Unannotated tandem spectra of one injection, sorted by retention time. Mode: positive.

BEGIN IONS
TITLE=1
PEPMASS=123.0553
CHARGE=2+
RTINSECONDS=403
123.055 999
82.052 789
80.049 94
END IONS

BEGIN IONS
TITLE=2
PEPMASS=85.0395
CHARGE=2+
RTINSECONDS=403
85.076 10
85.040 999
END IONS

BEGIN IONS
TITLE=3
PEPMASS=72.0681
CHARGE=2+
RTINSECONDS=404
72.068 999
55.055 70
55.042 441
55.018 32
54.034 119
END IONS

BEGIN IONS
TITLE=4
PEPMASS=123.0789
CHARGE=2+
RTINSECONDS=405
123.079 46
82.053 999
80.049 150
END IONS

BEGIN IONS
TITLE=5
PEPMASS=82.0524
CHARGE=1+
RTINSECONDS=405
82.052 999
55.037 783
54.034 192
END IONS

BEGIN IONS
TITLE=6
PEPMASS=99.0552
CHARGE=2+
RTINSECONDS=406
99.055 999
82.048 102
81.070 38
72.044 236
58.053 55
58.029 298
57.058 44
57.045 251
56.050 44
55.037 31
END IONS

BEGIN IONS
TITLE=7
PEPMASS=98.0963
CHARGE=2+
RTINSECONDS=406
98.096 607
81.070 47
81.045 999
71.060 46
70.065 181
57.045 337
57.021 54
56.050 103
56.037 59
54.034 278
END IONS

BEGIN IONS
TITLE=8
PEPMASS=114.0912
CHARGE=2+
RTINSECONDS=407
114.091 999
97.065 33
96.081 59
86.096 18
86.060 18
79.054 46
74.047 15
72.081 53
70.065 35
69.070 46
END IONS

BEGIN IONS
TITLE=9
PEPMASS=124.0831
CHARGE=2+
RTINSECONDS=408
124.087 999
83.060 45
83.056 25
82.053 14
END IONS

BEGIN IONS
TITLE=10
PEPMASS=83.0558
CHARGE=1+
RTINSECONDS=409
56.050 999
55.055 248
END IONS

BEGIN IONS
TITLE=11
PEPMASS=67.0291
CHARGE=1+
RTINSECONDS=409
67.029 999
65.039 5
END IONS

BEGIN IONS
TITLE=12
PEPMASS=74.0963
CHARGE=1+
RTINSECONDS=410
74.096 999
74.060 8
END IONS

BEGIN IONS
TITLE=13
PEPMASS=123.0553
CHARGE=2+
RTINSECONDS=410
123.055 999
106.029 6
96.044 23
82.053 91
80.049 94
78.034 7
END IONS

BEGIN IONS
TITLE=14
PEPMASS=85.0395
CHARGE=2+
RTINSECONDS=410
85.076 10
85.040 999
END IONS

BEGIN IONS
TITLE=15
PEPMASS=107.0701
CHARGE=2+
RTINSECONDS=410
91.054 55
89.060 271
79.054 56
66.034 999
END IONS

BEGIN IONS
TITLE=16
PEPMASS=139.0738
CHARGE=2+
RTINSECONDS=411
139.075 179
122.096 448
111.092 466
98.096 519
98.047 999
97.076 550
96.081 743
94.065 159
68.997 180
57.021 187
END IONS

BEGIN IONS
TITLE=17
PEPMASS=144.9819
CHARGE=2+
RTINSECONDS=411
121.966 999
103.955 47
100.112 84
89.060 44
62.929 152
58.065 52
END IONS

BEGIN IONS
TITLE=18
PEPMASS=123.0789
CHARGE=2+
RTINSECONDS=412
123.079 44
82.052 999
80.049 164
END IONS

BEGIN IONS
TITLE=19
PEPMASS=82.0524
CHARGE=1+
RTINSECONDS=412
82.052 999
67.029 299
55.037 976
54.034 218
END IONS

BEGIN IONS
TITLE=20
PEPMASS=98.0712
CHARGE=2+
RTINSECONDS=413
98.071 999
81.045 693
71.060 30
70.065 97
57.045 247
56.050 55
56.037 43
54.034 189
END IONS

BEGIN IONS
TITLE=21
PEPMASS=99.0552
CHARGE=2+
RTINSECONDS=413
99.055 999
82.048 123
81.070 41
72.044 252
71.060 35
58.053 78
58.029 232
57.058 52
57.045 187
56.050 52
END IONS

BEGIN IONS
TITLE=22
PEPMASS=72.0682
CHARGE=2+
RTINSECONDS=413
72.068 999
57.057 26
55.054 72
55.042 460
55.018 23
54.034 99
END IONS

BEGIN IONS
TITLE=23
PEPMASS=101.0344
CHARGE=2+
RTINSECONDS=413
101.035 155
60.045 121
59.061 999
58.029 62
57.070 381
55.055 137
END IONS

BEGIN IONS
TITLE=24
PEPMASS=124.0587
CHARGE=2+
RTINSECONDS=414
124.059 999
83.060 639
83.056 303
82.052 192
END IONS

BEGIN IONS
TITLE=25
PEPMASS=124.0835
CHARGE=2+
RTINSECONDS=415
124.087 999
83.060 46
83.056 21
82.053 14
END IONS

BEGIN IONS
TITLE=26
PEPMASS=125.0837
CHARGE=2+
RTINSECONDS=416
125.084 999
84.081 98
84.064 172
83.060 255
83.056 54
72.485 44
END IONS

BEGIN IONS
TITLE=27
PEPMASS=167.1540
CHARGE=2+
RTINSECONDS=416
167.154 185
150.128 41
125.082 999
END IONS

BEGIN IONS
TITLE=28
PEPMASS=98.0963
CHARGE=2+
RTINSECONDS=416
98.096 609
81.045 999
71.060 49
70.065 172
57.045 352
57.021 45
56.050 97
56.037 51
54.034 272
END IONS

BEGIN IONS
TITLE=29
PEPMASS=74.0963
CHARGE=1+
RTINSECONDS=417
74.096 999
74.060 9
END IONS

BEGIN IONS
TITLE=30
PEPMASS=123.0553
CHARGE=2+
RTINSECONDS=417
123.055 999
82.053 744
80.049 87
END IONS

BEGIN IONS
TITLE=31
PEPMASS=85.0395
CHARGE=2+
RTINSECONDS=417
85.076 7
85.040 999
END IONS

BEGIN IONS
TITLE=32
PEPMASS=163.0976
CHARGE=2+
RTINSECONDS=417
163.098 361
122.071 735
89.060 279
81.045 690
57.070 270
55.055 111
54.034 999
END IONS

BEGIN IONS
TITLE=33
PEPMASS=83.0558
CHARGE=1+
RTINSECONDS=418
56.050 999
55.055 217
END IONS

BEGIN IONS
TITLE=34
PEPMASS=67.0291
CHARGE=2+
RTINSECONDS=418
67.054 14
67.029 999
END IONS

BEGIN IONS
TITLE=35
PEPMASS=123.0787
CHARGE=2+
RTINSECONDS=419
123.079 48
82.053 999
80.049 108
END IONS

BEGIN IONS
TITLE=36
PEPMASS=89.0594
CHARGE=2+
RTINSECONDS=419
108.239 41
100.281 41
89.060 999
82.511 43
80.634 41
72.044 204
71.069 88
62.879 42
56.977 44
55.574 41
END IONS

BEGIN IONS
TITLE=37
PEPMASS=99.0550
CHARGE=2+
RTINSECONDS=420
99.055 999
82.048 106
81.070 30
72.044 238
58.053 57
58.029 285
57.058 40
57.045 220
56.050 49
54.034 33
END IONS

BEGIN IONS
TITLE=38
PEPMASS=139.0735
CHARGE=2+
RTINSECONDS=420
139.075 213
122.096 641
111.092 562
98.096 565
98.047 999
97.076 626
96.081 911
94.065 204
68.997 220
57.021 198
END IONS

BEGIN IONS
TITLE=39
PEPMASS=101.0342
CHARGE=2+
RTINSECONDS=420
101.035 159
60.045 126
59.061 999
58.029 42
57.070 437
55.055 130
END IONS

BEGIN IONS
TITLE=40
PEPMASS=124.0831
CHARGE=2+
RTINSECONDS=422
124.087 999
83.060 47
83.056 21
83.024 5
82.053 13
73.837 5
END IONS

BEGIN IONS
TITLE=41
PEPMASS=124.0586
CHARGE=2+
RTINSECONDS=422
124.059 734
83.060 999
83.056 546
83.024 167
82.053 469
73.836 140
END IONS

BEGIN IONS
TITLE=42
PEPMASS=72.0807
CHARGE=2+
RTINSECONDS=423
72.081 999
57.058 18
55.055 45
55.042 135
54.034 38
END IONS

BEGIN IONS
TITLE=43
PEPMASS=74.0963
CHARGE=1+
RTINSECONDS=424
74.096 999
74.060 11
END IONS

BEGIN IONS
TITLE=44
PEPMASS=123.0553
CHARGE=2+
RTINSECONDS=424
123.055 999
82.053 793
80.049 87
END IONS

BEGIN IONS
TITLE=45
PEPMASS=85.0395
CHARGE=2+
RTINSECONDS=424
85.076 7
85.040 999
END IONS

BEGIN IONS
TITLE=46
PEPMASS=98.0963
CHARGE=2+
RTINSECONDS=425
98.096 615
81.045 999
71.060 41
70.065 188
57.045 374
57.021 54
56.050 107
56.037 55
54.034 271
END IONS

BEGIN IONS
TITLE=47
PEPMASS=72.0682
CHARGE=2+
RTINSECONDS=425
72.068 999
57.058 58
57.045 23
56.050 19
55.055 164
55.042 484
54.034 137
END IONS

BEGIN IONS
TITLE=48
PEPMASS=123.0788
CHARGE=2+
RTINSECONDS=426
82.052 999
80.049 143
END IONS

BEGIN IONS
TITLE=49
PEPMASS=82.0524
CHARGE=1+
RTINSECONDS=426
82.052 910
55.037 999
54.034 285
END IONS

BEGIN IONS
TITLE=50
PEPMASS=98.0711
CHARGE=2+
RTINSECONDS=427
98.071 999
81.070 31
81.045 659
71.060 27
70.065 128
57.045 232
56.050 68
56.037 39
54.034 169
END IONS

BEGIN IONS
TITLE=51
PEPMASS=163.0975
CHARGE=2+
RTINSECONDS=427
163.098 249
140.082 46
136.087 43
122.071 498
89.060 140
81.045 599
57.070 192
55.055 75
54.034 999
END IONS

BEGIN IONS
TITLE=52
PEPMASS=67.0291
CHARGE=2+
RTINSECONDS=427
67.054 13
67.029 999
END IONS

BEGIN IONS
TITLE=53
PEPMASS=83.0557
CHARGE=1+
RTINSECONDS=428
56.050 999
55.055 183
END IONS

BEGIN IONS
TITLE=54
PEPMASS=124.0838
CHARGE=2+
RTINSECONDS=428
124.087 999
83.060 44
83.056 20
83.024 6
82.052 12
81.053 7
END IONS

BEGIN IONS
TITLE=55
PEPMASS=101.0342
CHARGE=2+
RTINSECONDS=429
101.034 144
60.045 143
59.061 999
58.029 54
57.070 446
55.055 132
END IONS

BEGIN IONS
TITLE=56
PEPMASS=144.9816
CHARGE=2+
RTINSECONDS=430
121.966 999
103.955 41
100.112 87
89.060 71
62.929 144
58.065 55
57.070 58
END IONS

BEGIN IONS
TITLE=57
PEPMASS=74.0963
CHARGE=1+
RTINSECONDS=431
74.096 999
74.060 8
END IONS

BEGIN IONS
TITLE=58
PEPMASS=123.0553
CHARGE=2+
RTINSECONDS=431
123.055 999
82.053 971
80.049 90
END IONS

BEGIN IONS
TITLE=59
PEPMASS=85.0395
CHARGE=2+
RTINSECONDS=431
85.076 9
85.040 999
END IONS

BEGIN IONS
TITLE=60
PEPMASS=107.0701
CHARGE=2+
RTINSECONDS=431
91.054 57
89.060 629
79.054 108
66.034 999
END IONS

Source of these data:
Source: Mus musculus
Mass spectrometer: Thermo Exactive Plus Orbitrap
Time: 9 h
Material: bone marrow-derived macrophages
Treatment: cystine starvation
Method: HILIC, positive mode
Genotype: wild type
This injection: chromatography: HILIC; XBridge BEH Amide (150 x 2.1mm, 2.5um)
Study: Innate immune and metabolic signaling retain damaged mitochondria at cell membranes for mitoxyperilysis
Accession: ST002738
